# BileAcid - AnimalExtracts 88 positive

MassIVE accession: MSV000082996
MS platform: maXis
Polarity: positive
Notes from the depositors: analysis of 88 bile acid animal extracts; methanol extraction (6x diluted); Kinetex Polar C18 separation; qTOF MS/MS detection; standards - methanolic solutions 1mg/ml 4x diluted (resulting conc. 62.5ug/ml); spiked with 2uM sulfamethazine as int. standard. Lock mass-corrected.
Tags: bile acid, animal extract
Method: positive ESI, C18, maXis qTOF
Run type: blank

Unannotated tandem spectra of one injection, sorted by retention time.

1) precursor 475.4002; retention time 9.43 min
top: [171.0154]
high: [155.0187, 172.0151]
mid: [137.0051, 153.0005, 223.1200, 239.1162, 429.2891, 473.2399, 473.3314]

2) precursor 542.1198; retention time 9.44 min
top: [256.2627, 283.2615, 311.2943, 540.5349, 542.1202]
high: [274.2726, 284.2944, 312.2973]
mid: [257.2657, 540.4128]

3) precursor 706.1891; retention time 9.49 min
top: [706.1883]
high: [223.0624, 301.0607, 355.0708, 356.0734, 357.0665, 358.0719]
mid: [299.0639, 360.0285, 362.0276]

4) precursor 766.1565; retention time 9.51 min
top: [766.1570]
mid: [223.0640, 299.0619, 300.0624, 301.0598, 355.0702, 356.0699, 357.0686, 358.0675]
low: [225.0580]

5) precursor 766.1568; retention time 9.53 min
top: [766.1566]
mid: [223.0644, 225.0598, 299.0639, 300.0625, 301.0619, 355.0695, 356.0706, 357.0680]
low: [358.0673]

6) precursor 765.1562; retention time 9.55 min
top: [765.1569]
high: [223.0649]
mid: [224.0644, 225.0458, 299.0646, 300.0639, 301.0602, 355.0696, 356.0706, 357.0699]

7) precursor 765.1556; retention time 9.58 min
top: [765.1566]
mid: [223.0678, 225.0424, 225.0633, 299.0610, 300.0676, 301.0627, 355.0674, 356.0710, 357.0681]

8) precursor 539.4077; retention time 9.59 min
top: [256.2602, 282.2807, 539.4058]
high: [281.3003, 283.2787, 299.0623, 311.2923, 536.6146, 537.6166]
mid: [175.0136]

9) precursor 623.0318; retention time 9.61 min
top: [540.0059, 623.0323]
high: [393.9707, 455.9890, 475.9934, 477.9898, 558.0159]
mid: [413.9757, 415.9727, 541.0098]

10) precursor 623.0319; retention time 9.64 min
top: [540.0064, 623.0325]
high: [393.9696, 455.9886, 475.9937, 477.9896, 558.0173]
mid: [413.9767, 415.9740, 541.0074]

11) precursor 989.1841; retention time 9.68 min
top: [929.2256, 930.2247, 931.2256]
high: [932.2234, 933.2202]
mid: [934.2266, 989.1894]
low: [433.0787, 541.1326, 542.1238]

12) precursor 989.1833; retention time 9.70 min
top: [929.2239, 930.2265, 931.2266]
high: [932.2236, 933.2205]
mid: [934.2267, 989.1960]
low: [433.0801, 541.1241, 542.1204]

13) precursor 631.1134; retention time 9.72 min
top: [631.1137]
low: [218.9303, 269.1344, 355.0696, 357.0695, 576.3286, 629.4855, 629.5522]

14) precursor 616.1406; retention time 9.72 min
top: [357.0688, 616.1406]
high: [239.0953, 240.0964, 241.0931, 287.0088, 301.0600, 356.0715, 358.0692, 359.0655]

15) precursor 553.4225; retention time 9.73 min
top: [550.6277, 551.6320, 553.4220]
high: [551.4549]
mid: [298.3453, 309.1199, 311.3062, 371.2160, 551.3843, 551.5241]

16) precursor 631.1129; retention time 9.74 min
top: [631.1131]
mid: [629.5554]
low: [167.0503, 505.0839, 565.4569, 592.5637, 629.3707]

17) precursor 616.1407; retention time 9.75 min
top: [616.1402]
high: [239.0952, 240.0956, 241.0927, 287.0086, 301.0593, 356.0712, 357.0681, 358.0684, 359.0652]

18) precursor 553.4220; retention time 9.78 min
top: [550.6278, 551.6276, 553.4184]
mid: [203.0619, 247.0184, 371.2182, 485.3714, 550.5389, 551.3586, 551.4857]

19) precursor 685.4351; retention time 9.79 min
top: [685.4340]

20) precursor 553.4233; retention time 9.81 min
top: [550.6286, 551.6307]
high: [553.4234]
mid: [122.1087, 224.0633, 249.1151, 298.3131, 298.3430, 300.0717, 551.4663]

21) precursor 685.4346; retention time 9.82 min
top: [685.4343]

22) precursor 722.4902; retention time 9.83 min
top: [685.4348]
high: [495.2653, 551.3275, 607.3895]
mid: [439.2014, 496.2679, 552.3309, 608.3952, 663.4519, 686.4362]

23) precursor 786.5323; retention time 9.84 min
top: [124.0867]
high: [495.2667, 551.3262]
mid: [123.0932, 125.0842, 552.3351, 607.3923, 608.3950, 663.4539, 664.4564]

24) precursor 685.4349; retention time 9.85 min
top: [685.4347]
low: [559.5152]

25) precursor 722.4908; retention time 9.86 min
top: [685.4337]
high: [495.2624, 551.3323]
mid: [439.1941, 496.2614, 552.3334, 607.3917, 608.3893, 664.4557, 686.4367]

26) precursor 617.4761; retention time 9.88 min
top: [559.5169]
high: [560.5194]
mid: [540.0005, 561.5222]
low: [393.9696, 475.9859, 477.9933, 558.0142, 615.1436, 615.5757]

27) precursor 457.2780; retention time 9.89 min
top: [457.2769]
mid: [115.9612, 121.0686, 153.0891, 285.1375, 286.1372, 313.1601, 329.1960]

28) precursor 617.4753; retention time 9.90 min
top: [559.5167]
high: [560.5192]
mid: [393.9661, 477.9890, 540.0035, 558.0126, 561.5228, 617.4673]
low: [475.9891, 615.5801]

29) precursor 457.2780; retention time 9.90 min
top: [457.2786]
mid: [341.0952, 455.2784]

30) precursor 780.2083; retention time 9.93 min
top: [780.2071]
high: [301.0605, 355.0685, 356.0758, 357.0711]
mid: [225.0431, 299.0604, 358.0658, 359.0269, 372.1046]

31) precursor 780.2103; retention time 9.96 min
top: [780.2119]
high: [299.0631, 301.0617, 356.0685, 357.0689, 359.0276]
mid: [223.0635, 225.0522, 362.0268, 373.0868]

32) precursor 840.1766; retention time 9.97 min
top: [840.1751]
high: [223.0649, 299.0619, 300.0642, 301.0595, 355.0715, 356.0695, 357.0686, 361.0291, 372.1088]

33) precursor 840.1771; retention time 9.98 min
top: [840.1772]
high: [223.0644, 299.0637, 300.0625, 301.0621, 355.0717, 356.0719, 357.0687, 358.0688]
mid: [361.0254]

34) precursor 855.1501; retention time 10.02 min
top: [855.1486]
mid: [272.9731, 355.0784, 379.2913, 617.0111, 699.5871, 853.5800]

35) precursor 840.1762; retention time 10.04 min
top: [840.1766]
high: [355.0712, 357.0710]
mid: [223.0634, 285.0148, 299.0611, 300.0609, 301.0619, 356.0714, 358.0696]

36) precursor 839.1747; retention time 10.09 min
top: [839.1736]
high: [299.0659, 355.0693, 357.0723]
mid: [223.0694, 225.0461, 300.0641, 301.0631, 356.0703, 361.0250]

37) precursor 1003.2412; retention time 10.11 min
top: [355.0706, 1003.2437]
high: [299.0640, 356.0710, 357.0675, 359.0290, 371.1028, 372.1021, 429.0883, 430.0883]

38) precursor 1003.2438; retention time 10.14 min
top: [1003.2427]
high: [299.0625, 355.0700, 356.0710, 357.0674, 359.0285, 371.1010, 429.0887]
mid: [372.1012, 373.0946]

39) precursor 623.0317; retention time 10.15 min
top: [540.0058, 623.0336]
high: [393.9721, 415.9705, 455.9883, 475.9936, 477.9910, 558.0203]
mid: [331.9559, 413.9772]

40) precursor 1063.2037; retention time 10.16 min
top: [1003.2443, 1004.2424, 1005.2403, 1006.2433]
high: [1007.2422]
mid: [541.1257, 1008.2387, 1063.2039]
low: [299.0638, 1061.1941]

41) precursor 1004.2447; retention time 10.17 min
top: [1004.2430]
high: [355.0704, 356.0703, 357.0675]
mid: [299.0627, 359.0295, 361.0272, 371.1022, 373.0966, 429.0871]

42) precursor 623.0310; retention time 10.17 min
top: [540.0057, 623.0329]
high: [393.9673, 455.9902, 475.9924, 477.9892, 558.0165]
mid: [331.9504, 415.9708, 541.0043]

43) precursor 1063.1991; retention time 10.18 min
top: [1003.2451, 1004.2435, 1005.2401, 1006.2418]
high: [1007.2412]
mid: [355.0748, 357.0666, 1008.2411, 1009.2632, 1063.2065]

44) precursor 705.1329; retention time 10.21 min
top: [705.1330]
mid: [257.2317, 357.0667, 360.0226, 429.0962, 429.2791, 438.7822, 637.5565, 701.5269, 702.5292]

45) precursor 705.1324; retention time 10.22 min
top: [705.1307]
mid: [702.5419, 703.5472]
low: [247.2416, 255.1616, 265.1441, 575.3983, 637.5510, 701.4619, 703.4523]

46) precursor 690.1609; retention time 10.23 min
top: [361.0266, 690.1593]
high: [167.0553, 239.0948, 357.0677, 359.0294, 360.0292, 362.0279, 431.0881, 432.0880]

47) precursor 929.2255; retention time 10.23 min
top: [929.2245]
mid: [239.0947]
low: [167.0528, 223.0691, 225.0420, 240.0948, 241.0931, 242.0916, 299.0602, 359.0291]

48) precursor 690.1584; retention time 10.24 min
top: [361.0262, 690.1589]
high: [167.0553, 239.0948, 357.0686, 359.0281, 360.0292, 362.0271, 431.0868, 432.0859]

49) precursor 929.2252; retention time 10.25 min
top: [929.2249]
mid: [167.0540, 239.0928]
low: [223.0648, 361.0209, 418.0504, 474.9965, 477.0015, 551.0323, 565.0946]

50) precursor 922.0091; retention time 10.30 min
top: [239.0956, 922.0059]
high: [167.0567, 225.0437, 299.0644, 355.0699, 623.0367]
mid: [418.9886, 549.0240, 552.9766]

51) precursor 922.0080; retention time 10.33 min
top: [922.0089]
high: [239.0946]
mid: [167.0619, 225.0429, 240.0954, 299.0604, 419.0023, 429.0880, 478.9646, 623.0339]

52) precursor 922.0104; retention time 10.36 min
top: [922.0103]
mid: [179.1423, 239.0927, 355.0670, 415.0441, 680.4057]
low: [240.1051, 519.1343]

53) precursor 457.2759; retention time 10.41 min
top: [457.2764]
mid: [313.1627]
low: [386.9661, 455.2816]

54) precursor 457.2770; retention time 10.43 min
top: [457.2771]
mid: [120.9685, 280.9279, 315.1934, 331.0449, 455.3716]

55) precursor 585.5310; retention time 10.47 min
top: [585.5336]
mid: [275.0560, 583.9015]
low: [171.0161, 265.1435, 283.2648, 475.9741, 500.9495, 558.0532, 571.2844]

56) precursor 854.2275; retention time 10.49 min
top: [854.2233]
high: [285.0106, 299.0599, 301.0598, 355.0690, 356.0740, 357.0709, 358.0735, 360.0281, 361.0302]

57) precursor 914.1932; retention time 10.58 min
top: [914.1960]
high: [223.0628, 299.0629, 300.0624, 355.0689, 356.0722, 357.0688, 358.0670, 359.0295, 371.1028]

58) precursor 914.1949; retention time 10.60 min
top: [914.1915]
high: [223.0638, 299.0615, 355.0689, 356.0716, 357.0661, 361.0271]
mid: [359.0294, 371.1010, 373.0926]

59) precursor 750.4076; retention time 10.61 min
top: [709.3821]
high: [710.3857, 711.3806, 712.3816]
low: [653.3231, 693.3620, 693.4068, 695.3464, 713.3804, 750.4002]

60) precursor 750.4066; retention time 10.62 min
top: [709.3804, 711.3801]
high: [710.3822]
mid: [712.3828]
low: [655.3265, 693.3491, 695.3497, 712.4946, 713.3859, 750.4066]

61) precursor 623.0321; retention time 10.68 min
top: [540.0063, 623.0323]
high: [393.9722, 455.9902, 475.9948, 477.9882, 558.0167]
mid: [331.9524, 413.9803, 415.9698]

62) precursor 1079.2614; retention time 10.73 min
top: [1077.2620, 1079.2629]
high: [355.0703, 356.0706, 357.0691, 371.1025]
mid: [299.0603, 359.0260, 373.0969, 431.0887]

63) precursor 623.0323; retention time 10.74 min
top: [540.0054, 623.0331]
high: [331.9518, 393.9688, 415.9726, 455.9860, 475.9932, 477.9891, 558.0224]
mid: [351.9670]

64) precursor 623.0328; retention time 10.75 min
top: [540.0073, 623.0296]
high: [393.9700, 413.9767, 455.9888, 475.9918, 477.9889, 558.0145]
mid: [331.9570, 415.9744]

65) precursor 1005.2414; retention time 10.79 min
top: [1003.2421, 1005.2460]
mid: [167.0564, 169.0561, 239.0972, 241.1008, 299.0579, 475.0004]
low: [491.0632, 729.1562]

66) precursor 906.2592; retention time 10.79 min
top: [239.0966, 299.0627, 355.0693, 359.0303, 429.0886]
high: [167.0545, 300.0620, 356.0738, 360.0363, 430.0905]

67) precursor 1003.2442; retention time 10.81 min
top: [1003.2463]
high: [239.0961]
mid: [167.0538, 223.0642, 225.0456, 240.0966, 241.0918, 299.0580, 415.0386, 480.9556]

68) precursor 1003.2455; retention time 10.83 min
top: [1003.2435]
high: [167.0559, 239.0958]
mid: [223.0651, 225.0450, 299.0631, 355.0668, 359.0275, 476.9956, 551.0157]

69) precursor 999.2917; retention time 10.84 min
top: [239.0953]
high: [167.0559, 225.0451, 240.0991, 299.0615, 355.0748, 418.9956, 474.9957, 478.9633, 637.1025]

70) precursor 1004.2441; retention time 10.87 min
top: [1004.2433]
high: [239.0922, 241.0936]
mid: [167.0581, 223.0671, 240.0922, 299.0639, 301.0618, 356.0750, 417.0390]

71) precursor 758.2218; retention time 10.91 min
top: [299.0624, 359.0284]
high: [167.0567, 225.0421, 239.0953, 300.0665, 355.0686, 360.0294, 415.0369, 429.0889]

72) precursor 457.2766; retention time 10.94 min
top: [457.2754]
mid: [183.0252, 348.9830]

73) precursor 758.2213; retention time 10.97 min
top: [299.0621, 359.0284]
high: [167.0560, 225.0434, 239.0950, 300.0624, 355.0698, 360.0292, 415.0370, 429.0882]

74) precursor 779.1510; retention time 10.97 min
top: [779.1489]
mid: [104.1087, 216.0570, 321.1651, 345.0071, 445.3020, 693.9884]

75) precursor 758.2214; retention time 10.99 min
top: [299.0618, 359.0286]
high: [167.0557, 225.0431, 239.0950, 300.0628, 355.0708, 360.0296, 415.0366]
mid: [429.0886]

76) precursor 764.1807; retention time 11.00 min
top: [167.0558, 299.0627, 300.0624, 301.0606, 764.1770]
high: [225.0433, 239.0957, 359.0285, 360.0278, 361.0253]

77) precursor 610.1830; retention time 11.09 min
top: [283.2621, 300.0576, 355.0691]
high: [167.0568, 169.0507, 278.9810, 285.0125, 299.0584, 356.0773, 419.0007]

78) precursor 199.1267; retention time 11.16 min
top: [181.1147]
high: [149.9847]
mid: [113.9619, 133.9907, 148.9749, 154.0560, 169.0389, 169.0787, 173.0368, 182.1193]

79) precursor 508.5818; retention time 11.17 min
top: [508.5819]
mid: [203.0000, 229.0180, 239.9946, 283.1321, 505.3372]

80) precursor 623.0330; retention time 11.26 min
top: [540.0058, 623.0334]
high: [393.9754, 413.9772, 455.9880, 457.9830, 476.0004, 477.9886, 541.0043, 558.0134]

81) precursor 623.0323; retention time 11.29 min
top: [540.0060, 623.0342]
high: [455.9864, 475.9923, 477.9920, 558.0162]
mid: [331.9529, 393.9719, 413.9814, 415.9694]

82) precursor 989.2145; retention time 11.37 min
top: [987.2164, 989.2136]
high: [299.0649, 355.0683, 356.0706, 357.0655, 371.1002]
mid: [358.0666, 373.0945, 430.0950]

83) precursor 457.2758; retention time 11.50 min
top: [457.2777]
mid: [103.0426, 132.9873, 455.2760]
low: [177.0041, 184.9859, 187.0421, 298.1636, 372.9617, 455.2194]

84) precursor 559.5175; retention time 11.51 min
top: [559.5182]
mid: [170.9907, 173.0295, 279.1599, 448.0907, 557.4042]

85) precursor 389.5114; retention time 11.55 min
top: [387.2363]
high: [149.0266, 187.0027, 292.0695, 345.2135, 349.2231, 369.2607, 387.1805]

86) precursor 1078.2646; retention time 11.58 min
top: [1078.2577]
high: [223.0858, 239.0949, 241.0938, 727.1350]
mid: [240.0961, 299.0626, 358.0662, 359.0225, 474.9995]

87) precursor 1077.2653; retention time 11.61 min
top: [1077.2615]
high: [239.0961]
mid: [225.0415, 240.0964, 355.0741, 356.0726, 357.0787, 372.0988, 638.0876, 640.0961]

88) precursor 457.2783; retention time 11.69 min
top: [457.2754]
mid: [435.9624]

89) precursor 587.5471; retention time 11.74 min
top: [587.5472]
mid: [115.9603, 291.2343, 457.3232, 558.0078, 559.0202, 585.5963]

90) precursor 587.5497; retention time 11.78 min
top: [587.5445]
mid: [118.9791, 147.1243, 203.0366, 239.1847]

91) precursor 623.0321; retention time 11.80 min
top: [477.9875, 540.0060, 623.0322]
high: [393.9709, 455.9893, 475.9964, 558.0139]
mid: [289.9493, 331.9507, 415.9689]

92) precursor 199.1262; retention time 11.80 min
top: [181.1158]
high: [131.9774, 149.9858, 169.0782]
mid: [148.9835, 153.0878, 154.0553, 159.0947, 182.1170, 183.1135]

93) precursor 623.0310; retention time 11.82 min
top: [477.9883, 540.0071, 623.0325]
high: [393.9728, 413.9783, 455.9860, 475.9928, 541.0099, 558.0131]
mid: [621.4152]

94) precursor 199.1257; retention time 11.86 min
top: [181.1169]
high: [149.9833]
mid: [114.0415, 115.9796, 131.9792, 133.9903, 140.0405, 155.0238, 173.0345, 182.1201]

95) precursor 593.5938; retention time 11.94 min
top: [310.3118]
high: [311.3138, 327.3351]
mid: [283.2688, 309.3265, 312.3182]
low: [328.3406, 355.3629, 490.1697, 591.3575]

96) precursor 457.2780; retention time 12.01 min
top: [457.2758]
mid: [181.9993, 313.1620]
low: [133.9702, 245.0161]

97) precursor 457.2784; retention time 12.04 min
top: [457.2779]
mid: [455.2809]
low: [115.9619, 235.0534, 410.8453]

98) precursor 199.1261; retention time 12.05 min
top: [181.1161]
high: [131.9746, 149.9850, 182.1140]
mid: [115.9800, 125.0540, 138.0599, 153.0468, 153.0843, 169.0764]

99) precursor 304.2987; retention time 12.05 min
top: [304.2982]
high: [212.2403, 213.2388]

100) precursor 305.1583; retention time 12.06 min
top: [305.1582]
high: [212.2392]
mid: [303.1421]
low: [118.9681, 140.0769, 172.0041, 213.2376, 217.9962]
